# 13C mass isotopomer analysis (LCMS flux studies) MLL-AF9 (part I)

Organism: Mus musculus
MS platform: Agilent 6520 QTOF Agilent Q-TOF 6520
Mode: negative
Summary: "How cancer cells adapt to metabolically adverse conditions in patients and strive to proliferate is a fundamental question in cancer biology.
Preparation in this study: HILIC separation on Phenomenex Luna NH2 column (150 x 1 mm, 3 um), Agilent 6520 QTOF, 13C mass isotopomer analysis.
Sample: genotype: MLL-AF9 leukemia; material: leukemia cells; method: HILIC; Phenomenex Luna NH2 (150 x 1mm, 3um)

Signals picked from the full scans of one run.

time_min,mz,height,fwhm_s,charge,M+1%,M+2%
3.32,172.958,1.6e3,4,-,-,-
3.32,337.230,1.3e3,16,-,-,-
3.34,345.260,1.4e3,13,-,-,-
3.36,239.128,5.4e3,13,-,-,-
3.36,419.326,2.2e3,23,-,-,-
3.36,466.160,2.0e3,6,-,-,-
3.36,427.322,1.9e3,16,-,-,-
3.36,465.307,1.6e3,11,-,-,-
3.37,768.548,4.2e3,58,-,-,-
3.37,259.243,2.3e3,13,-,-,-
3.37,557.286,2.0e3,17,-,-,-
3.37,744.515,1.9e3,9,-,-,-
3.37,402.320,1.7e3,13,-,-,-
3.37,800.536,1.6e3,35,1,54,-
3.39,474.385,2.8e3,35,-,-,-
3.39,490.320,2.5e3,19,1,47,-
3.39,780.539,2.0e3,37,-,-,-
3.39,441.273,1.9e3,8,-,-,-
3.39,645.448,1.4e3,41,-,-,-
3.39,850.643,1.3e3,29,-,-,-
3.41,134.047,3.4e3,27,-,-,-
3.41,403.311,3.0e3,20,-,-,-
3.41,753.546,2.1e3,99,-,-,-
3.41,834.598,1.9e3,15,-,-,-
3.41,441.279,1.7e3,14,-,-,-
3.41,661.550,1.7e3,30,-,-,-
3.42,242.077,5.0e3,34,-,-,-
3.42,760.532,2.7e3,31,-,-,-
3.42,794.535,2.0e3,9,-,-,-
3.42,245.044,1.7e3,10,-,-,-
3.42,391.352,1.7e3,20,-,-,-
3.42,535.305,1.4e3,11,-,-,-
3.42,617.491,1.3e3,18,-,-,-
3.42,779.534,1.3e3,30,-,-,-
3.44,733.526,3.2e3,26,1,51,-
3.44,782.534,2.9e3,42,-,-,-
3.44,838.543,2.8e3,29,-,-,-
3.44,447.342,1.6e3,15,-,-,-
3.44,477.256,1.3e3,14,-,-,-
3.46,660.572,2.8e3,70,-,-,-
3.46,447.134,2.1e3,16,-,-,-
3.46,195.138,2.0e3,16,-,-,-
3.46,790.558,1.8e3,6,-,-,-
3.46,706.498,1.5e3,19,-,-,-
3.46,779.523,1.3e3,20,-,-,-
3.47,820.607,3.4e3,9,-,-,-
3.47,413.249,1.7e3,13,-,-,-
3.47,730.539,1.4e3,35,-,-,-
3.47,778.538,1.4e3,23,-,-,-
3.49,353.047,5.9e3,15,1,26,-
3.49,732.518,3.3e3,35,-,-,-
3.49,533.286,2.3e3,16,-,-,-
3.49,531.273,2.2e3,13,-,-,-
3.49,241.141,1.8e3,4,-,-,-
3.49,862.630,1.6e3,43,-,-,-
3.49,502.100,1.6e3,127,-,-,-
3.49,706.504,1.3e3,41,-,-,-
3.49,643.593,1.3e3,63,-,-,-
3.51,369.241,1.8e3,21,-,-,-
3.51,449.220,1.7e3,10,-,-,-
3.51,413.243,1.5e3,9,-,-,-
3.52,258.061,3.2e3,43,-,-,-
3.52,245.042,2.3e3,29,-,-,-
3.52,396.276,1.8e3,54,-,-,-
3.52,834.603,1.7e3,34,-,-,-
3.52,840.538,1.5e3,26,-,-,-
3.52,839.544,1.5e3,35,-,-,-
3.52,261.057,1.3e3,64,-,-,-
3.52,274.052,1.2e3,46,-,-,-
3.54,759.534,5.0e3,27,-,-,-
3.54,695.175,2.0e3,89,-,-,-
3.54,850.634,1.5e3,25,-,-,-
3.54,610.413,1.3e3,8,-,-,-
3.56,465.156,4.5e3,11,-,-,-
3.56,319.226,1.9e3,12,-,-,-
3.56,279.052,1.4e3,8,-,-,-
3.56,225.182,1.4e3,15,-,-,-
3.56,229.146,1.3e3,25,-,-,-
3.57,758.531,3.0e3,65,-,-,-
3.59,335.233,4.9e3,19,1,26,-
3.59,325.169,2.4e3,50,-,-,-
3.59,522.109,2.2e3,283,1,51,-
3.59,269.215,1.9e3,8,-,-,-
3.59,786.534,1.6e3,32,1,54,-
3.59,716.499,1.6e3,5,-,-,-
3.59,888.536,1.5e3,21,-,-,-
3.61,247.170,1.6e3,10,-,-,-
3.61,688.605,1.3e3,17,-,-,-
3.62,743.527,1.8e3,12,1,60,-
3.62,368.248,1.4e3,38,-,-,-
3.64,337.232,1.8e3,16,-,-,-
3.64,443.235,1.8e3,14,-,-,-
3.66,481.258,5.4e3,18,1,26,-
3.66,241.144,2.1e3,20,-,-,-
3.66,638.208,1.9e3,85,-,-,-
3.66,258.060,1.8e3,5,-,-,-
3.66,488.274,1.3e3,14,-,-,-
3.67,662.484,2.3e3,20,1,56,-
3.67,710.528,1.7e3,18,-,-,-
3.69,300.261,3.9e3,20,-,-,-
3.69,218.041,2.8e3,25,-,-,-
3.69,716.503,1.6e3,17,-,-,-
3.69,829.285,1.5e3,105,-,-,-
3.69,383.292,1.3e3,16,-,-,-
3.71,703.536,1.9e3,55,-,-,-
3.71,784.521,1.4e3,8,-,-,-
3.72,269.211,1.6e3,10,-,-,-
3.72,244.136,1.4e3,15,-,-,-
3.72,257.170,1.3e3,7,-,-,-
3.74,784.531,1.5e3,28,-,-,-
3.74,808.557,1.4e3,20,-,-,-
3.76,345.137,3.5e3,14,-,-,-
3.76,251.127,1.7e3,12,-,-,-
3.76,792.546,1.4e3,11,-,-,-
3.77,806.547,2.5e3,26,-,-,-
3.79,780.525,3.7e3,27,1,58,-
3.79,723.514,3.6e3,25,1,46,41
3.79,743.520,1.5e3,12,-,-,-
3.79,455.245,1.3e3,6,-,-,-
3.82,901.543,2.8e3,48,-,-,-
3.82,807.559,1.5e3,25,-,-,-
3.82,630.387,1.3e3,21,-,-,-
3.84,688.491,3.3e3,29,-,-,-
3.84,334.083,2.2e3,35,-,-,-
3.84,888.564,1.4e3,27,-,-,-
3.84,347.142,1.4e3,8,-,-,-
3.86,395.091,1.3e3,38,-,-,-
3.87,749.523,5.4e3,27,-,-,-
3.87,281.244,1.8e3,25,-,-,-
3.89,329.151,5.5e3,23,1,21,37
3.89,864.541,3.4e3,36,1,68,54
3.89,689.495,1.6e3,33,1,63,-
3.89,793.171,1.5e3,35,1,69,-
3.89,441.326,1.5e3,22,-,-,-
3.89,875.532,1.4e3,13,-,-,-
3.91,218.040,2.3e3,8,-,-,-
3.92,398.290,1.2e3,15,-,-,-
3.94,899.529,1.4e3,36,-,-,-
3.94,875.525,1.4e3,34,-,-,-
3.96,284.090,1.7e3,28,-,-,-
3.96,795.166,1.3e3,28,-,-,-
3.97,796.450,1.6e3,12,-,-,-
3.99,768.537,3.2e3,26,-,-,-
3.99,838.560,2.9e3,37,1,70,-
3.99,365.117,2.1e3,22,-,-,-
4.01,799.547,4.6e3,39,-,-,-
4.01,185.153,3.0e3,24,-,-,-
4.02,224.164,2.4e3,26,-,-,-
4.02,877.543,2.3e3,35,1,46,-
4.02,674.513,2.0e3,32,-,-,-
4.02,851.533,2.0e3,27,1,59,-
4.02,427.320,1.7e3,22,1,38,-
4.02,716.518,1.4e3,25,1,62,-
4.02,395.097,1.2e3,10,-,-,-
4.04,814.526,6.0e3,33,1,49,-
4.04,756.523,2.0e3,35,-,-,-
4.04,331.144,1.7e3,15,-,-,-
4.04,136.016,1.5e3,15,-,-,-
4.06,151.039,1.6e3,20,-,-,-
4.07,855.504,1.9e3,31,1,64,-
4.07,753.561,1.6e3,12,-,-,-
4.09,271.226,3.3e3,30,1,23,-
4.09,221.153,2.1e3,31,-,-,-
4.09,121.032,1.4e3,10,-,-,-
4.11,842.588,2.3e3,6,-,-,-
4.11,393.368,2.2e3,14,-,-,-
4.11,445.130,2.0e3,92,-,-,-
4.11,236.104,1.7e3,27,-,-,-
4.11,825.546,1.3e3,11,-,-,-
4.12,237.088,2.4e3,12,-,-,-
4.12,218.040,1.7e3,9,-,-,-
4.12,297.168,1.6e3,35,-,-,-
4.12,902.547,1.4e3,53,-,-,-
4.12,220.147,1.3e3,21,-,-,-
4.14,792.519,4.2e3,66,-,-,-
4.14,840.544,3.9e3,68,-,-,-
4.14,463.348,3.6e3,34,1,34,-
4.14,209.152,3.4e3,24,-,-,-
4.14,138.019,2.9e3,13,-,-,-
4.14,403.329,1.6e3,22,-,-,-
4.14,733.515,1.4e3,32,-,-,-
4.14,693.661,1.3e3,10,-,-,-
4.14,215.126,1.2e3,26,-,-,-
4.16,321.075,2.3e3,43,-,-,-
4.16,187.132,1.6e3,25,-,-,-
4.16,880.560,1.5e3,45,-,-,-
4.17,805.487,2.6e3,39,-,-,-
4.17,168.065,2.5e3,36,-,-,-
4.19,253.143,5.2e3,23,1,22,-
4.19,793.516,1.9e3,11,-,-,-
4.21,359.115,3.7e3,16,-,-,-
4.21,223.028,1.6e3,66,-,-,-
4.21,388.821,1.4e3,17,-,-,-
4.21,468.172,1.3e3,15,-,-,-
4.21,419.327,1.3e3,24,-,-,-
4.22,879.559,2.8e3,45,-,-,-
4.22,158.124,2.7e3,12,-,-,-
4.22,487.399,2.3e3,32,1,31,-
4.22,239.125,1.6e3,15,-,-,-
4.22,707.633,1.5e3,54,-,-,-
4.22,313.236,1.3e3,35,-,-,-
4.24,791.520,4.5e3,71,-,-,-
4.24,708.647,1.9e3,54,-,-,-
4.24,351.220,1.8e3,36,-,-,-
4.24,806.503,1.5e3,28,1,56,-
4.24,221.079,1.4e3,29,-,-,-
4.26,368.360,2.6e3,26,-,-,-
4.26,627.496,1.5e3,25,-,-,-
4.26,365.250,1.4e3,14,-,-,-
4.27,706.633,2.6e3,53,-,-,-
4.27,335.221,2.4e3,30,-,-,-
4.27,579.077,2.4e3,74,-,-,-
4.27,693.655,1.8e3,45,-,-,-
4.27,213.150,1.6e3,22,-,-,-
4.27,666.625,1.4e3,44,-,-,-
4.27,315.250,1.3e3,31,-,-,-
4.29,275.055,2.1e3,46,-,-,-
4.29,842.619,1.8e3,19,-,-,-
4.31,371.201,1.3e3,15,-,-,-
4.32,359.116,4.6e3,57,-,-,-
4.32,389.299,3.2e3,76,1,32,-
4.32,692.653,2.9e3,54,-,-,-
4.32,660.555,2.2e3,52,-,-,-
4.32,207.012,1.9e3,20,-,-,-
4.32,720.215,1.5e3,49,-,-,-
4.32,481.173,1.4e3,57,-,-,-
4.32,401.049,1.3e3,5,-,-,-
4.34,601.232,3.8e3,55,-,-,-
4.34,623.284,1.9e3,31,-,-,-
4.34,702.556,1.8e3,26,-,-,-
4.34,794.309,1.7e3,56,-,-,-
4.34,779.475,1.4e3,23,-,-,-
4.34,199.132,1.3e3,34,-,-,-
4.34,794.538,1.3e3,25,-,-,-
4.35,479.173,5.9e3,53,-,-,-
4.35,235.180,4.1e3,56,-,-,-
4.35,661.542,1.8e3,13,1,57,-
4.35,793.524,1.6e3,11,-,-,-
4.35,325.178,1.3e3,12,-,-,-
4.35,419.089,1.3e3,43,-,-,-
4.37,543.100,1.9e3,42,-,-,-
4.37,171.011,1.6e3,22,-,-,-
4.37,753.554,1.4e3,23,-,-,-
4.37,904.562,1.3e3,42,-,-,-
4.39,854.276,1.4e3,33,-,-,-
4.41,408.157,1.8e3,52,-,-,-
4.41,166.030,1.7e3,23,-,-,-
4.41,825.567,1.5e3,13,-,-,-
4.41,703.537,1.2e3,25,-,-,-
4.42,793.307,2.2e3,56,-,-,-
4.42,527.143,2.0e3,44,1,41,-
4.42,360.120,1.6e3,57,-,-,-
4.42,553.194,1.4e3,54,-,-,-
4.42,680.607,1.3e3,41,-,-,-
4.42,760.523,1.3e3,31,-,-,-
4.42,213.147,1.3e3,7,-,-,-
4.44,903.558,2.1e3,45,-,-,-
4.44,287.097,1.5e3,46,-,-,-
4.44,370.073,1.4e3,7,-,-,-
4.44,661.199,1.4e3,41,1,39,-
4.45,881.522,4.2e3,48,-,-,-
4.45,347.088,1.3e3,10,-,-,-
4.45,346.067,1.3e3,28,-,-,-
4.47,621.287,3.0e3,34,-,-,-
4.47,831.503,2.1e3,48,-,-,-
4.47,546.448,1.9e3,42,-,-,-
4.47,171.058,1.7e3,35,-,-,-
4.47,539.324,1.7e3,36,1,48,-
4.47,336.091,1.4e3,28,-,-,-
4.49,369.067,6.1e3,30,1,25,52
4.49,659.198,4.5e3,48,-,-,-
4.49,526.145,4.2e3,45,-,-,-
4.49,74.007,3.1e3,32,-,-,-
4.49,480.174,2.8e3,55,-,-,-
4.49,539.141,1.8e3,39,-,-,-
4.50,345.097,4.1e3,31,-,-,-
4.52,719.214,2.7e3,45,-,-,-
4.52,882.523,2.3e3,43,-,-,-
4.52,117.034,1.6e3,23,-,-,-
4.52,622.286,1.6e3,10,-,-,-
4.52,853.275,1.6e3,41,-,-,-
4.52,568.493,1.5e3,37,-,-,-
4.52,602.233,1.4e3,48,-,-,-
4.52,794.532,1.3e3,14,-,-,-
4.54,467.156,4.5e3,31,-,-,-
4.54,211.084,2.2e3,13,-,-,-
4.54,311.155,1.5e3,25,-,-,-
4.54,613.184,1.3e3,25,-,-,-
4.55,660.201,2.4e3,46,-,-,-
4.55,661.537,2.1e3,61,1,46,-
4.55,753.549,1.5e3,17,1,67,-
4.55,908.540,1.3e3,34,-,-,-
4.55,832.514,1.3e3,54,-,-,-
4.55,173.079,1.2e3,13,-,-,-
4.57,369.227,1.5e3,29,-,-,-
4.59,130.082,4.3e3,8,-,-,-
4.59,290.103,4.2e3,31,-,-,-
4.59,741.516,1.6e3,17,-,-,-
4.60,286.100,2.8e3,52,-,-,-
4.60,173.117,2.2e3,37,-,-,-
4.60,907.537,2.0e3,39,-,-,-
4.62,277.154,1.7e3,37,-,-,-
4.62,818.617,1.4e3,15,-,-,-
4.64,492.342,3.6e3,43,1,52,-
4.64,217.034,2.3e3,8,-,-,-
4.64,275.054,1.4e3,29,-,-,-
4.64,377.085,1.4e3,38,-,-,-
4.64,329.091,1.3e3,55,-,-,-
4.65,544.449,4.3e3,44,1,40,-
4.65,207.068,4.3e3,326,-,-,-
4.65,249.113,3.1e3,30,-,-,-
4.65,389.303,2.6e3,21,1,34,-
4.69,147.044,3.4e3,25,-,-,-
4.69,133.991,1.3e3,21,-,-,-
4.70,329.192,2.1e3,14,-,-,-
4.70,284.269,1.3e3,20,-,-,-
4.72,227.200,1.4e3,49,-,-,-
4.74,670.606,1.8e3,19,-,-,-
4.75,433.261,1.3e3,38,-,-,-
4.77,171.101,2.9e3,34,-,-,-
4.79,527.314,1.4e3,50,-,-,-
4.79,241.216,1.3e3,19,-,-,-
4.80,185.116,1.4e3,38,-,-,-
4.84,129.087,3.1e3,15,-,-,-
4.84,848.641,1.5e3,7,-,-,-
4.84,396.089,1.4e3,12,-,-,-
4.85,818.536,3.3e3,42,-,-,-
4.87,173.110,1.3e3,7,-,-,-
4.89,825.558,1.9e3,28,-,-,-
4.89,321.076,1.8e3,29,-,-,-
4.89,842.560,1.3e3,8,-,-,-
4.89,211.083,1.3e3,15,-,-,-
4.92,173.115,1.4e3,15,-,-,-
4.92,145.086,1.4e3,27,-,-,-
4.95,137.023,2.3e3,24,-,-,-
4.95,819.531,2.0e3,41,-,-,-
4.95,130.061,1.8e3,13,-,-,-
4.95,159.101,1.6e3,29,-,-,-
4.95,786.514,1.5e3,51,-,-,-
4.95,263.139,1.4e3,11,-,-,-
4.97,468.151,3.1e3,26,-,-,-
4.97,445.131,1.9e3,28,-,-,-
4.99,620.470,1.3e3,13,-,-,-
5.00,546.127,2.5e3,28,-,-,-
5.00,709.614,2.4e3,29,-,-,-
5.00,571.468,2.3e3,49,-,-,-
5.02,595.287,3.7e3,42,1,41,-
5.02,824.562,3.4e3,43,-,-,-
5.02,61.989,2.6e3,29,-,-,-
5.02,724.505,1.8e3,47,-,-,-
5.02,281.248,1.4e3,36,-,-,-
5.04,583.324,2.0e3,47,-,-,-
5.04,868.547,1.9e3,64,-,-,-
5.04,263.136,1.3e3,10,-,-,-
5.05,810.510,1.8e3,8,-,-,-
5.05,850.609,1.2e3,20,-,-,-
5.09,797.525,4.4e3,62,-,-,-
5.09,867.543,3.2e3,58,-,-,-
5.09,836.529,2.9e3,17,-,-,-
5.09,321.081,2.0e3,10,-,-,-
5.09,129.091,1.8e3,28,-,-,-
5.09,711.622,1.8e3,34,1,51,-
5.09,660.569,1.6e3,5,-,-,-
5.09,289.056,1.6e3,19,-,-,-
5.09,469.149,1.3e3,26,-,-,-
5.10,862.547,1.5e3,29,-,-,-
5.12,836.534,3.0e3,40,-,-,-
5.12,271.100,2.6e3,24,-,-,-
5.12,782.499,1.6e3,28,-,-,-
5.12,149.986,1.3e3,43,-,-,-
5.14,798.531,2.8e3,61,-,-,-
5.14,781.495,2.7e3,42,1,50,-
5.14,501.415,2.2e3,54,1,38,-
5.14,662.228,2.1e3,20,-,-,-
5.15,824.574,2.9e3,34,1,58,-
5.17,765.544,1.6e3,15,-,-,-
5.17,345.095,1.5e3,8,-,-,-
5.19,753.540,2.2e3,45,-,-,-
5.19,864.587,1.5e3,12,-,-,-
5.19,796.534,1.5e3,18,-,-,-
5.19,760.545,1.4e3,24,-,-,-
5.20,98.007,2.0e3,20,-,-,-
5.20,557.308,1.9e3,52,-,-,-
5.20,649.299,1.8e3,59,-,-,-
5.20,170.075,1.5e3,32,-,-,-
5.20,141.015,1.4e3,71,-,-,-
5.22,169.006,5.9e3,30,1,9,-
5.22,131.070,3.8e3,55,-,-,-
5.22,377.085,1.7e3,43,-,-,-
5.22,810.519,1.7e3,40,-,-,-
5.24,752.542,3.7e3,41,-,-,-
5.24,778.528,3.0e3,44,-,-,-
5.24,266.053,2.1e3,26,-,-,-
5.24,88.040,1.5e3,36,-,-,-
5.24,282.083,1.3e3,32,-,-,-
5.25,569.272,1.9e3,52,-,-,-
5.25,661.545,1.4e3,6,-,-,-
5.27,264.057,4.9e3,31,-,-,-
5.27,570.465,4.3e3,47,1,46,53
5.27,216.035,1.4e3,33,-,-,-
